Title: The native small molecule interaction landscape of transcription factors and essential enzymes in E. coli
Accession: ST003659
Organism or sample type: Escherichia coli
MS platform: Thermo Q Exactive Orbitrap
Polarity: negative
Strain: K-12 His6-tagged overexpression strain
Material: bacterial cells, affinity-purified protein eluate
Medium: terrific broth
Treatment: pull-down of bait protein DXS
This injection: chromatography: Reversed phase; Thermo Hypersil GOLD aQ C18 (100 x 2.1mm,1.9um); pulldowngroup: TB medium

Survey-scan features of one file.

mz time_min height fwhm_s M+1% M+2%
196.024 0.94 8.4e4 7 - -
229.071 0.94 8.1e4 5 - -
198.076 0.96 1.5e5 5 - -
228.124 0.96 1.5e5 7 - -
126.018 0.96 1.4e5 5 - -
194.872 0.96 1.4e5 5 - -
231.087 0.96 1.4e5 8 - -
201.076 0.96 1.4e5 7 - -
138.019 0.96 1.2e5 8 - -
249.098 0.96 1.2e5 6 - -
295.819 0.96 1.2e5 8 - -
293.124 0.96 1.2e5 5 - -
193.815 0.96 1.2e5 5 - -
219.087 0.96 1.0e5 6 - -
204.062 0.96 1.0e5 5 - -
128.009 0.96 8.7e4 6 - -
149.951 0.96 8.7e4 5 - -
245.103 0.96 7.4e4 5 - -
227.092 0.98 1.7e5 7 - -
215.092 0.98 1.6e5 8 - -
203.092 0.98 1.4e5 7 - -
201.113 0.98 1.3e5 7 - -
168.029 0.98 1.1e5 5 - -
277.129 1.00 1.7e5 7 - -
159.102 1.00 1.4e5 7 - -
283.155 1.00 1.2e5 5 - -
546.897 1.05 1.7e5 5 - -
557.888 1.05 1.7e5 6 - -
243.160 1.05 1.4e5 7 - -
124.982 1.05 1.3e5 5 - -
834.716 1.13 1.6e5 10 - -
248.913 1.21 1.5e5 12 - -
449.843 1.21 1.3e5 14 - -
165.076 1.23 1.6e5 30 - -
264.908 1.23 1.5e5 25 - -
248.894 1.23 1.3e5 15 - -
199.954 1.23 9.4e4 15 - -
293.920 1.25 1.7e5 17 - -
384.875 1.25 1.4e5 17 - -
222.915 1.25 1.2e5 13 - -
125.898 1.25 1.1e5 9 - -
124.982 1.25 9.7e4 12 - -
138.889 1.25 8.6e4 11 - -
127.896 1.25 7.9e4 26 - -
356.904 1.25 7.4e4 14 - -
132.866 1.25 6.4e4 12 - -
166.039 1.27 1.5e5 18 - -
131.070 1.27 1.4e5 49 - -
189.942 1.27 1.1e5 23 - -
305.919 1.27 8.4e4 11 - -
130.086 1.27 7.3e4 89 - -
330.880 1.29 8.2e4 17 - -
323.882 1.29 6.5e4 13 - -
304.901 1.31 1.1e5 23 - -
135.065 1.31 9.8e4 49 - -
221.102 1.33 1.1e5 34 - -
110.035 1.33 5.3e4 24 - -
122.031 1.33 5.2e4 28 - -
370.872 1.35 1.6e5 23 - -
428.835 1.35 6.7e4 10 - -
162.904 1.35 4.2e4 14 - -
228.840 1.35 3.5e4 7 - -
158.943 1.37 1.3e5 36 - -
224.915 1.39 1.6e5 32 - -
117.018 1.39 1.6e5 502 - -
390.831 1.39 8.3e4 28 - -
198.936 1.39 7.0e4 34 - -
456.803 1.39 6.1e4 22 - -
185.970 1.39 4.8e4 13 - -
226.931 1.39 4.0e4 17 - -
186.971 1.41 3.5e4 7 - -
191.107 1.41 3.4e4 323 - -
284.867 1.43 1.1e5 37 - -
119.034 1.43 6.6e4 86 - -
133.049 1.45 8.2e4 40 - -
112.039 1.45 6.4e4 388 - -
116.070 1.45 4.6e4 86 - -
146.081 1.45 3.4e4 329 - -
238.929 1.45 3.1e4 23 - -
244.874 1.47 1.1e5 42 - -
179.091 1.47 3.7e4 26 - -
231.087 1.49 1.5e5 23 - -
350.839 1.49 7.1e4 28 - -
245.103 1.49 4.3e4 17 - -
158.089 1.49 3.3e4 41 - -
147.029 1.51 6.5e4 28 - -
111.019 1.51 5.5e4 363 - -
217.071 1.51 5.1e4 18 - -
203.055 1.51 3.9e4 25 - -
218.895 1.51 3.3e4 27 - -
136.961 1.51 2.8e4 31 - -
229.071 1.51 2.8e4 14 - -
892.713 1.51 2.3e4 14 - -
172.105 1.53 2.9e4 316 - -
178.902 1.55 1.5e5 52 - -
214.108 1.55 1.1e5 18 - -
125.034 1.55 2.7e4 46 - -
125.899 1.57 1.3e5 29 - -
215.092 1.57 1.3e5 34 - -
277.129 1.57 9.4e4 21 - -
198.040 1.57 5.1e4 15 - -
219.087 1.57 4.8e4 20 - -
259.118 1.57 4.7e4 21 - -
168.029 1.57 3.3e4 14 - -
214.832 1.57 2.5e4 7 - -
170.081 1.59 1.2e5 28 - -
138.909 1.59 3.9e4 26 - -
149.023 1.59 3.2e4 321 - -
964.682 1.59 2.7e4 9 - -
845.223 1.59 2.2e4 9 - -
152.034 1.61 5.2e4 32 - -
223.118 1.61 2.4e4 23 - -
126.091 1.63 4.7e4 20 - -
131.016 1.63 2.7e4 43 - -
739.259 1.63 2.6e4 10 - -
177.055 1.63 2.1e4 7 - -
171.019 1.67 3.0e4 324 - -
1143.624 1.67 2.3e4 12 - -
331.283 1.69 2.7e4 313 - -
608.789 1.69 2.2e4 6 - -
156.920 1.73 7.0e4 52 - -
158.933 1.73 2.0e4 22 - -
988.646 1.73 1.8e4 16 - -
772.244 1.73 1.7e4 9 - -
201.149 1.75 1.7e4 116 - -
165.091 1.77 1.8e4 119 - -
905.689 1.82 1.7e4 6 - -
779.728 1.84 2.8e4 13 - -
799.726 1.84 2.8e4 14 - -
832.711 1.84 2.0e4 8 - -
109.039 1.84 1.6e4 27 - -
408.854 1.86 7.8e4 22 - -
620.783 1.86 4.0e4 19 - -
640.779 1.86 3.7e4 15 - -
693.761 1.86 3.5e4 13 - -
673.765 1.86 3.5e4 19 - -
1052.628 1.86 1.9e4 14 - -
840.698 1.88 5.5e4 24 - -
355.872 1.88 5.0e4 17 - -
746.745 1.88 3.4e4 17 - -
852.708 1.88 2.2e4 8 - -
461.836 1.88 2.0e4 23 - -
628.770 1.90 7.3e4 36 - -
206.928 1.90 5.3e4 28 - -
734.734 1.90 4.5e4 23 - -
726.747 1.90 3.1e4 20 - -
567.801 1.90 2.4e4 19 - -
946.663 1.92 4.3e4 28 - -
378.865 1.92 3.5e4 24 - -
668.763 1.92 3.2e4 29 - -
325.293 1.92 2.8e4 282 - -
346.852 1.92 2.3e4 93 - -
681.752 1.92 2.3e4 14 - -
312.875 1.92 2.2e4 23 - -
787.715 1.92 1.9e4 15 - -
138.940 1.94 1.6e5 28 - -
182.930 1.94 1.3e5 27 - -
456.834 1.94 1.0e5 29 - -
284.898 1.94 9.4e4 23 - -
522.806 1.94 8.4e4 31 - -
246.903 1.94 4.1e4 20 - -
281.878 1.94 2.9e4 91 - -
472.808 1.94 2.5e4 29 - -
306.859 1.94 2.5e4 79 - -
418.857 1.94 2.4e4 26 - -
484.829 1.94 2.2e4 41 - -
214.942 1.94 1.4e4 22 - -
200.941 1.97 7.0e4 33 - -
272.900 1.97 5.8e4 23 - -
375.869 1.97 5.3e4 22 - -
156.951 1.97 4.4e4 35 - -
215.906 1.97 3.5e4 86 - -
184.946 1.97 1.8e4 29 - -
260.848 1.97 1.7e4 17 - -
562.798 1.99 6.4e4 38 - -
260.879 1.99 5.9e4 22 - -
326.851 1.99 5.8e4 19 - -
160.948 1.99 5.6e4 29 - -
220.887 1.99 5.3e4 22 - -
366.844 1.99 5.1e4 18 - -
432.815 1.99 4.3e4 23 - -
312.893 1.99 4.2e4 27 - -
288.895 1.99 2.8e4 23 - -
701.749 1.99 2.0e4 20 - -
648.767 1.99 1.9e4 27 - -
215.009 1.99 1.6e4 88 - -
255.160 1.99 1.5e4 74 - -
136.897 1.99 1.4e4 5 - -
142.899 1.99 1.3e4 21 - -
116.958 2.01 1.2e5 35 - -
206.911 2.01 3.0e4 19 - -
180.931 2.01 2.7e4 22 - -
538.780 2.01 2.4e4 32 - -
644.744 2.01 2.4e4 31 - -
578.772 2.01 1.9e4 31 - -
689.739 2.01 1.6e4 6 - -
363.859 2.01 1.4e4 9 - -
962.636 2.03 2.3e4 27 - -
774.727 2.03 1.5e4 20 - -
179.902 2.03 1.2e4 12 - -
